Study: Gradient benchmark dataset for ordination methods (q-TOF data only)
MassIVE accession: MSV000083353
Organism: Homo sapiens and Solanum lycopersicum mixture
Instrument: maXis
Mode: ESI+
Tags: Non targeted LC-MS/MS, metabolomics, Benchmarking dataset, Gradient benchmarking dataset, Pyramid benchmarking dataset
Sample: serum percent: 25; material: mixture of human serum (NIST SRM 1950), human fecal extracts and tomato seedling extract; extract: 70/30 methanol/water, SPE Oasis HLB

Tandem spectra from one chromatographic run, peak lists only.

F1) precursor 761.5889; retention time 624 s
dominant, above 50% of base peak: [379.2806 405.2968]
major, 15-50%: [184.0728 380.2845]
minor, 4-15%: [393.2599 401.2654 402.2667 403.2788 406.2998]
trace, below 4%: [375.2499 376.2560 381.2909 404.2835 407.3034]

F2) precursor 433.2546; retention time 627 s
dominant, above 50% of base peak: [151.0747]
major, 15-50%: [152.0795 177.0877 373.2350]
minor, 4-15%: [98.9712 107.0843 109.1021 121.0622 135.1183 149.0932 149.1367 151.0535 154.9824 155.0017 159.0680 163.1091 169.0124 175.1489 189.0926 191.1020 374.2408 375.2157]

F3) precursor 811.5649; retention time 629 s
dominant, above 50% of base peak: [433.2918]
major, 15-50%: [401.2652 434.2932]
minor, 4-15%: [402.2688]
trace, below 4%: [184.0729 373.2381 435.2993]

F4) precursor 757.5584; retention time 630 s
dominant, above 50% of base peak: [401.2654]
major, 15-50%: [379.2811 402.2687]
minor, 4-15%: [184.0727 380.2841]
trace, below 4%: [403.2718]

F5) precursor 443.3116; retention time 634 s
dominant, above 50% of base peak: [165.0904]
major, 15-50%: [149.0952]
minor, 4-15%: [109.1019 137.0960 166.0933 177.0894 189.0882 203.1064 443.3090]
trace, below 4%: [119.0850 122.0771 149.0698 151.0788 189.1277 190.0962 191.1063 201.1264 204.1106 231.1374 239.1701]

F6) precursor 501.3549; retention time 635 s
dominant, above 50% of base peak: [499.3400 501.3507]
minor, 4-15%: [105.0705 130.0858 140.9874 187.1541 192.1171 256.2666 273.0414 341.1643]

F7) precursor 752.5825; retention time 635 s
dominant, above 50% of base peak: [374.3026]
major, 15-50%: [375.3062 401.2657]
minor, 4-15%: [375.2513 402.2685]
trace, below 4%: [376.3081 377.2660]

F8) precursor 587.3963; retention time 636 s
dominant, above 50% of base peak: [209.1195 375.2190]
major, 15-50%: [113.0594 218.1247 357.2098 398.2570]
minor, 4-15%: [98.9753 188.1148 197.1222 201.0096 210.1224 219.0161 301.2481 333.2129 358.2119 361.2054 376.2238 398.7560 399.2234 417.2328 477.2543 558.0208]

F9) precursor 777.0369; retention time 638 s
dominant, above 50% of base peak: [401.2656]
major, 15-50%: [398.2580 402.2690]
minor, 4-15%: [209.1195 218.1250 398.7596]
trace, below 4%: [399.2605]

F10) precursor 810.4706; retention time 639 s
dominant, above 50% of base peak: [373.1819]
major, 15-50%: [184.0729 301.2521 330.1627 332.1780 349.1829 362.1546 372.1730 374.1844 415.1931 433.2036 606.4130]
minor, 4-15%: [302.2547 315.1031 331.1711 333.1768 350.1860 390.1843 434.2082 492.2148 605.4069 607.4144]

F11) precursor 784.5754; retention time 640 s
dominant, above 50% of base peak: [401.2656 402.2687]
major, 15-50%: [403.2719 405.2971]
minor, 4-15%: [406.2997]
trace, below 4%: [125.0207 184.0730 404.2743]

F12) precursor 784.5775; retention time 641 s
dominant, above 50% of base peak: [401.2655]
major, 15-50%: [402.2689 405.2963]
minor, 4-15%: [403.2718 406.3005]
trace, below 4%: [125.0199 184.0725 404.2741]

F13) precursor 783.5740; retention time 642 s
dominant, above 50% of base peak: [401.2654]
major, 15-50%: [402.2688 405.2964]
minor, 4-15%: [403.2718 406.3001]
trace, below 4%: [125.0205]

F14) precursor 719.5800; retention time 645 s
dominant, above 50% of base peak: [379.2793]
major, 15-50%: [363.2878 380.2857]
minor, 4-15%: [95.0866 308.2955 364.2880 377.2635 378.2679]
trace, below 4%: [93.0704 103.0398 183.0606 184.0842 335.2231 337.1179 339.1422 341.1617 362.2654 365.1288 365.1916 365.2719 381.2903 401.2687]

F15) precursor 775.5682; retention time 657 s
dominant, above 50% of base peak: [419.2766]
major, 15-50%: [379.2808 420.2801]
minor, 4-15%: [377.2654 380.2851 416.3141]
trace, below 4%: [359.2547 378.2682 401.2621 417.3162 421.2842]

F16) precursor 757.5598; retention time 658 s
dominant, above 50% of base peak: [401.2658]
major, 15-50%: [184.0730 402.2694]
minor, 4-15%: [377.2646 379.2813 403.2784 405.2971]

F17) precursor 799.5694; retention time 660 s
dominant, above 50% of base peak: [403.2814 419.2764]
major, 15-50%: [404.2849 420.2803]
trace, below 4%: [359.2580 401.2671 405.2926 421.2832]

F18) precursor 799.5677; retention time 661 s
dominant, above 50% of base peak: [419.2763]
major, 15-50%: [403.2811 420.2797]
minor, 4-15%: [404.2851]
trace, below 4%: [359.2542 421.2807]

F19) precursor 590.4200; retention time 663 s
dominant, above 50% of base peak: [359.2256]
major, 15-50%: [98.9758 189.1209 210.1267 360.2317 377.2366 400.2712 401.2346 419.2357]
minor, 4-15%: [109.1017 119.0864 180.1124 198.1173 201.0052 209.0869 219.0169 361.2432 363.2258 378.2391 400.7698 402.2396 420.2468]

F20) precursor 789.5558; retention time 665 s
dominant, above 50% of base peak: [403.2800 404.2859 405.2875 409.2920]
major, 15-50%: [184.0730 303.2686 406.2929 437.2183]
minor, 4-15%: [109.1011 285.2556 304.2699 321.2789 374.2001 375.1987 377.1982 388.2578 395.2051 407.2884 410.2935 438.2223 439.2155 440.2137]

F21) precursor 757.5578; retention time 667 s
dominant, above 50% of base peak: [403.2812]
major, 15-50%: [377.2650 404.2847]
minor, 4-15%: [184.0724 378.2686]
trace, below 4%: [405.2895]

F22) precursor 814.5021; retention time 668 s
dominant, above 50% of base peak: [375.1974]
major, 15-50%: [332.1791 374.1900 376.2007 417.2081 435.2184]
minor, 4-15%: [184.0718 278.0994 303.2686 333.1863 351.1966 356.1808 364.1702 373.2016 418.2122 434.2139 436.2246 494.2340 610.4326 611.4417]
trace, below 4%: [317.1205 365.1778]

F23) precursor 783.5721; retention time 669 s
dominant, above 50% of base peak: [403.2812]
major, 15-50%: [404.2846]
minor, 4-15%: [210.1270 400.2736 400.7752]
trace, below 4%: [401.2759 405.2874]

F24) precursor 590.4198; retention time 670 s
dominant, above 50% of base peak: [210.1269 359.2255]
major, 15-50%: [219.1332 321.2786 360.2294 377.2356 400.2728 401.2346 419.2468]
minor, 4-15%: [98.9729 189.1210 201.0084 211.1300 219.0167 303.2683 322.2814 335.2233 363.2184 378.2390 400.7727 402.2432 420.2504]

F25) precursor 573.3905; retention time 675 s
dominant, above 50% of base peak: [277.2525]
major, 15-50%: [113.0585 183.0304 197.0468 278.2547 295.2632]
minor, 4-15%: [95.0476 169.0152 173.0126 181.0529 183.0061 185.0248 187.0255 197.0216 199.0433 201.0419 209.0829 296.2659 309.1721 366.1920 381.1922 411.2060]

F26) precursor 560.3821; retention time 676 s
dominant, above 50% of base peak: [277.2522]
major, 15-50%: [113.0592 197.0469 278.2550 295.2628]
minor, 4-15%: [95.0487 169.0147 173.0105 181.0529 183.0317 185.0260 187.0263 189.0243 199.0438 201.0401 209.0840 211.0753 296.2653 309.1713 381.1938 383.1977 411.2025]

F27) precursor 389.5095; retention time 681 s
dominant, above 50% of base peak: [136.0388]
major, 15-50%: [108.0435 374.2681]
minor, 4-15%: [110.0590 138.0544 154.0499 348.2910]
trace, below 4%: [95.0845 164.0345 206.0816 220.0965 234.1108 239.2370 248.1287]

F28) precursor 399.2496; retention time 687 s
dominant, above 50% of base peak: [399.2487]
major, 15-50%: [115.9623]
minor, 4-15%: [95.0860 117.9540 133.1013 135.1167 143.9753 147.1196 148.9691 161.1243 175.1460 193.0109 205.0162 207.9689 209.0801 247.9306 276.2421 281.2110 311.9529 319.1924 347.9606 354.9290]

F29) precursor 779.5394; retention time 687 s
dominant, above 50% of base peak: [399.2503 403.2814]
major, 15-50%: [400.2530 404.2857]
minor, 4-15%: [184.0760 401.2580 779.5375]
trace, below 4%: [419.3260]

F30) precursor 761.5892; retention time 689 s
dominant, above 50% of base peak: [403.2816]
major, 15-50%: [381.2967 404.2849]
minor, 4-15%: [184.0729 382.3008 399.2505 400.2544]
trace, below 4%: [401.2565 405.2882]

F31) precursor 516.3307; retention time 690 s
dominant, above 50% of base peak: [160.0390 178.0496]
major, 15-50%: [134.0596 196.0589 238.0719]
minor, 4-15%: [132.0446 135.0635 161.0422 179.0535 239.0743]
trace, below 4%: [144.0537 197.0813]

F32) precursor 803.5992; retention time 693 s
dominant, above 50% of base peak: [445.2928]
major, 15-50%: [385.2724 446.2956]
minor, 4-15%: [125.0195 381.2974 386.2732 403.2809]
trace, below 4%: [421.2856 443.2675 447.3003 521.2142]

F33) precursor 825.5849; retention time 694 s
dominant, above 50% of base peak: [403.2823 445.2924]
major, 15-50%: [385.2711 404.2830 446.2967]
minor, 4-15%: [125.0214 386.2756]
trace, below 4%: [405.2882 447.2979]

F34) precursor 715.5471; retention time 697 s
dominant, above 50% of base peak: [335.2555 403.2811]
major, 15-50%: [336.2583 404.2852]
minor, 4-15%: [177.0543]
trace, below 4%: [125.0201 337.2607 405.2876]

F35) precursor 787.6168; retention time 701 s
dominant, above 50% of base peak: [184.0732]
major, 15-50%: [403.2811 404.2846]
minor, 4-15%: [185.0753 405.2901 407.3139]
trace, below 4%: [408.3163]

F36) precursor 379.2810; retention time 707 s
dominant, above 50% of base peak: [379.2838]
minor, 4-15%: [109.1014 131.0000 139.0041 141.0049 155.0099 157.0132 167.0348 171.0311 174.9934 185.0120 189.0043 195.0728 199.0256 203.0173 210.9367 235.0977 245.0809 257.1397 279.2752 297.2789 333.1667]

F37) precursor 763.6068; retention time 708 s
dominant, above 50% of base peak: [379.2815]
major, 15-50%: [380.2848 407.3129]
minor, 4-15%: [408.3159]
trace, below 4%: [381.2878]

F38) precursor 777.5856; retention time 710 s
dominant, above 50% of base peak: [421.2921]
major, 15-50%: [379.2810 422.2962]
minor, 4-15%: [380.2845 418.2961 418.3268]
trace, below 4%: [361.2696 419.2971 423.3009]

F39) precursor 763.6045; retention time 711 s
dominant, above 50% of base peak: [379.2815]
major, 15-50%: [380.2845 407.3130]
minor, 4-15%: [184.0740 408.3167]
trace, below 4%: [381.2895]

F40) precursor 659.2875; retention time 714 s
dominant, above 50% of base peak: [659.2885]
minor, 4-15%: [269.0856 336.1762 337.1799 339.1849 354.1923 355.1955 657.4561]
trace, below 4%: [174.9904 185.0075 189.0064 199.0290 203.0197 213.0383 217.0357 241.0677 251.0724 252.0789 284.0714 327.2238 357.1922 657.3679]

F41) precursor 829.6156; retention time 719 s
dominant, above 50% of base peak: [447.3073]
major, 15-50%: [405.2968 448.3108]
minor, 4-15%: [387.2867 406.3003 449.3119]
trace, below 4%: [403.2801 407.3069 443.2773]

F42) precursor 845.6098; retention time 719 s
dominant, above 50% of base peak: [447.3073]
major, 15-50%: [421.2919 448.3120]
minor, 4-15%: [387.2841 422.2964 449.3115]
trace, below 4%: [418.3043 421.2350 443.2691]

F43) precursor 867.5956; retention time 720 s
dominant, above 50% of base peak: [443.2763 447.3067]
major, 15-50%: [444.2769 485.3590]
minor, 4-15%: [383.2555 448.3133 486.3628]
trace, below 4%: [387.2899 445.2846 449.3165 487.3679]

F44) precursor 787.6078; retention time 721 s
dominant, above 50% of base peak: [405.2978]
major, 15-50%: [184.0725 406.3001]
minor, 4-15%: [250.1783 407.3091]
trace, below 4%: [185.0762 236.1627 266.1728 403.2830]

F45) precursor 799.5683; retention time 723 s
dominant, above 50% of base peak: [447.3078]
major, 15-50%: [448.3106]
minor, 4-15%: [375.2492]
trace, below 4%: [376.2529 449.3111]

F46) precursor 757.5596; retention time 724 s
dominant, above 50% of base peak: [184.0730 375.2504 405.2968]
major, 15-50%: [376.2550 406.2978]
minor, 4-15%: [377.2601]
trace, below 4%: [185.0763 402.3070 403.2808 407.3135]

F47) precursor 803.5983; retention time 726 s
dominant, above 50% of base peak: [405.2962]
major, 15-50%: [406.3020 419.2763 421.2921]
minor, 4-15%: [184.0727 244.1285 420.2775 422.2906]
trace, below 4%: [341.2409 347.1883 407.3035 421.1464 421.2141 443.2713 447.3099 448.3169]

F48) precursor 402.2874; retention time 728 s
dominant, above 50% of base peak: [137.0608]
major, 15-50%: [81.0724 98.9756 105.0686 115.9637 116.9703 117.9567 135.1183 138.0615 148.9582 149.1304 159.0139 163.0718 177.0908 191.1062 211.1431 246.9220 247.9348 323.2916 361.2424 362.2535 379.2514]

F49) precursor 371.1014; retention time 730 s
dominant, above 50% of base peak: [285.0097]
major, 15-50%: [266.9986 268.9813 281.0507 283.0319 286.0088 299.0620]
minor, 4-15%: [149.0432 151.0220 167.0563 169.0327 225.0411 267.9958 269.9821 270.9831 284.0277 287.0078 300.0607 301.0598 303.0212 355.0663]
trace, below 4%: [282.0589]

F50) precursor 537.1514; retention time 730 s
dominant, above 50% of base peak: [225.0423 285.0097 299.0610 355.0714]
major, 15-50%: [223.0620 224.0648 266.9983 281.0515 286.0103 300.0633 356.0721 357.0714]
minor, 4-15%: [167.0557 207.0341 226.0433 227.0423 268.0002 287.0058 301.0596 371.1000 373.0826 535.2751]

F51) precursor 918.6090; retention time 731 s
dominant, above 50% of base peak: [490.2948]
major, 15-50%: [337.2520 491.2971 508.3061]
minor, 4-15%: [227.1418 236.0920 319.2419 338.2533 357.2806 492.3027 526.3214 846.5717 847.5703 900.5977]
trace, below 4%: [209.1289 227.1800 382.2045 509.3038 527.3209 864.5599 864.5934 865.5864]

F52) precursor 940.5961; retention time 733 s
dominant, above 50% of base peak: [940.5889]
minor, 4-15%: [302.9747 406.3044 457.1799 492.3082 531.2893 567.3481 569.4062 938.5866]

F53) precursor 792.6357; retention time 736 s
dominant, above 50% of base peak: [407.3137]
major, 15-50%: [184.0746 236.1617 250.1776 405.2992 408.3169]
minor, 4-15%: [150.0885 221.1735 237.1605 251.1770 266.1700 406.3002]
trace, below 4%: [180.0981 192.1359 206.1498 222.1799 248.1682 294.1706 313.2722 393.3152 409.3235 789.5437]

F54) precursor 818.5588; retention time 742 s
dominant, above 50% of base peak: [299.2578]
major, 15-50%: [262.2550 280.2635 300.2578 422.3240 658.4794]
minor, 4-15%: [184.0758 263.2546 360.2257 361.2339 404.3165 423.3365 434.2612 437.1882 440.3398 520.3188 640.4810 641.4717 659.4822]
trace, below 4%: [318.2178 403.1869 642.4789]

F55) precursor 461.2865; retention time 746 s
dominant, above 50% of base peak: [165.0903]
major, 15-50%: [461.2874]
minor, 4-15%: [137.0950 164.0820 166.0919 205.1208 401.2721 414.3551]
trace, below 4%: [119.0797 136.0871 203.1060 217.1187 415.3515]

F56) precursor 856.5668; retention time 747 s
dominant, above 50% of base peak: [337.2739]
major, 15-50%: [262.2523 280.2650 338.2801 360.2203 422.3355 696.4996 697.5051]
minor, 4-15%: [109.1009 137.0552 161.1336 175.1431 263.2549 404.3171 405.3276 423.3351 437.1935 472.3103 520.3022 678.4894 679.4883 856.5669]

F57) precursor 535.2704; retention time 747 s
dominant, above 50% of base peak: [535.2722]
minor, 4-15%: [435.2502 447.2180 507.2743]
trace, below 4%: [165.0892 167.0111 181.0774 282.2841 289.1589 426.7976 433.1989 433.2419 436.2636 449.2365 463.2583 463.2841 496.2880 506.2244 508.2821 533.3785]

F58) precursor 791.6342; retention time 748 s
dominant, above 50% of base peak: [313.2737 407.3140]
major, 15-50%: [184.0720 262.2523 408.3174 672.4940]
minor, 4-15%: [89.0607 97.0670 135.9527 153.0939 185.0749 255.2101 280.2641 299.2557 314.2728 360.2304 362.3013 367.1700 380.3117 406.3320 654.4965 789.5577]

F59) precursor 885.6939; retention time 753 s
dominant, above 50% of base peak: [454.3419]
major, 15-50%: [455.3421]
minor, 4-15%: [456.3517 885.6872]
trace, below 4%: [172.0465 305.2865 377.2646]

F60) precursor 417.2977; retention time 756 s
dominant, above 50% of base peak: [151.0749]
major, 15-50%: [191.1064 273.2209]
minor, 4-15%: [123.0783 152.0787 161.1322 177.0912 255.2097]
trace, below 4%: [95.0849 145.0980 159.1147 165.0902 173.0990 176.0795 192.1078 205.1191 274.2236 417.2997]

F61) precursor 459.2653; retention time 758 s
dominant, above 50% of base peak: [165.0908 291.0790 347.1404 403.2035]
major, 15-50%: [292.0789]
minor, 4-15%: [121.1032 149.0966 164.0824 166.0932 174.1013 177.0895 204.1150 205.1196 214.0959 215.1423 229.1180 293.0838 307.1080 348.1455 404.2054 442.3443 443.3556]

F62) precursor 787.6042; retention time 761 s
dominant, above 50% of base peak: [405.2964]
major, 15-50%: [184.0733 406.2999]
trace, below 4%: [185.0757 407.3022 524.5021]

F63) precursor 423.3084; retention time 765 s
dominant, above 50% of base peak: [136.0388]
major, 15-50%: [108.0447 137.0411 420.3125 421.3140 423.3057]
minor, 4-15%: [95.0865 109.0482 110.0566 135.1198 138.0499 164.0345 173.1349 363.2864 402.2965 403.3004]
trace, below 4%: [111.0635 154.0459 192.0648 206.0805 209.0835 376.3005]
